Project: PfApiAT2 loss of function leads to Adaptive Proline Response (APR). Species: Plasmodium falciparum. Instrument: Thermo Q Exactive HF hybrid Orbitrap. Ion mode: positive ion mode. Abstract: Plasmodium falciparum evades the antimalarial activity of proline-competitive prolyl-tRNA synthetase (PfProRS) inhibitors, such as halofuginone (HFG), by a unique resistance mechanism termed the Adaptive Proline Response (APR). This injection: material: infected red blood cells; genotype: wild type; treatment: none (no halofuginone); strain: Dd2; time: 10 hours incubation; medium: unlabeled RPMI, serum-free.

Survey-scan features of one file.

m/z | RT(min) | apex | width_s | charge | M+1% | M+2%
658.523 | 13.87 | 6.9e5 | 2 | - | - | -
722.381 | 13.87 | 5.6e5 | 3 | - | - | -
798.367 | 13.87 | 4.8e5 | 5 | - | - | -
798.051 | 13.87 | 3.6e5 | 6 | - | - | -
722.153 | 13.87 | 3.2e5 | 2 | - | - | -
658.392 | 13.87 | 2.6e5 | 2 | - | - | -
755.396 | 13.87 | 2.5e5 | 1 | - | - | -
796.103 | 13.88 | 5.4e5 | 2 | - | - | -
720.954 | 13.88 | 3.9e5 | 5 | - | - | -
720.561 | 13.88 | 2.7e5 | 3 | - | - | -
720.859 | 13.88 | 2.4e5 | 4 | - | - | -
795.524 | 13.88 | 2.4e5 | 2 | - | - | -
757.701 | 13.88 | 5.8e5 | 2 | - | - | -
756.346 | 13.88 | 5.2e5 | 2 | - | - | -
793.203 | 13.88 | 3.9e5 | 2 | - | - | -
687.863 | 13.88 | 2.5e5 | 3 | - | - | -
686.499 | 13.88 | 2.5e5 | 4 | - | - | -
658.696 | 13.88 | 7.3e5 | 2 | - | - | -
798.207 | 13.88 | 6.3e5 | 3 | - | - | -
718.616 | 13.88 | 6.0e5 | 1 | - | - | -
795.262 | 13.88 | 4.5e5 | 1 | - | - | -
794.721 | 13.88 | 4.0e5 | 2 | - | - | -
793.315 | 13.88 | 3.5e5 | 1 | - | - | -
759.747 | 13.88 | 3.4e5 | 2 | - | - | -
718.475 | 13.88 | 3.3e5 | 2 | - | - | -
798.683 | 13.88 | 3.2e5 | 6 | - | - | -
686.545 | 13.88 | 3.0e5 | 3 | - | - | -
799.101 | 13.88 | 2.7e5 | 3 | - | - | -
717.759 | 13.88 | 2.6e5 | 2 | - | - | -
756.495 | 13.89 | 1.2e6 | 3 | - | - | -
688.319 | 13.89 | 6.0e5 | 4 | - | - | -
658.827 | 13.89 | 5.8e5 | 1 | - | - | -
794.783 | 13.89 | 5.0e5 | 4 | - | - | -
793.889 | 13.89 | 5.0e5 | 5 | - | - | -
754.249 | 13.89 | 4.6e5 | 2 | - | - | -
687.138 | 13.89 | 3.1e5 | 4 | 2 | 88 | -
754.944 | 13.89 | 2.7e5 | 4 | 2 | 126 | -
720.473 | 13.89 | 6.1e5 | 4 | - | - | -
758.397 | 13.89 | 4.7e5 | 2 | - | - | -
687.771 | 13.89 | 4.1e5 | 4 | - | - | -
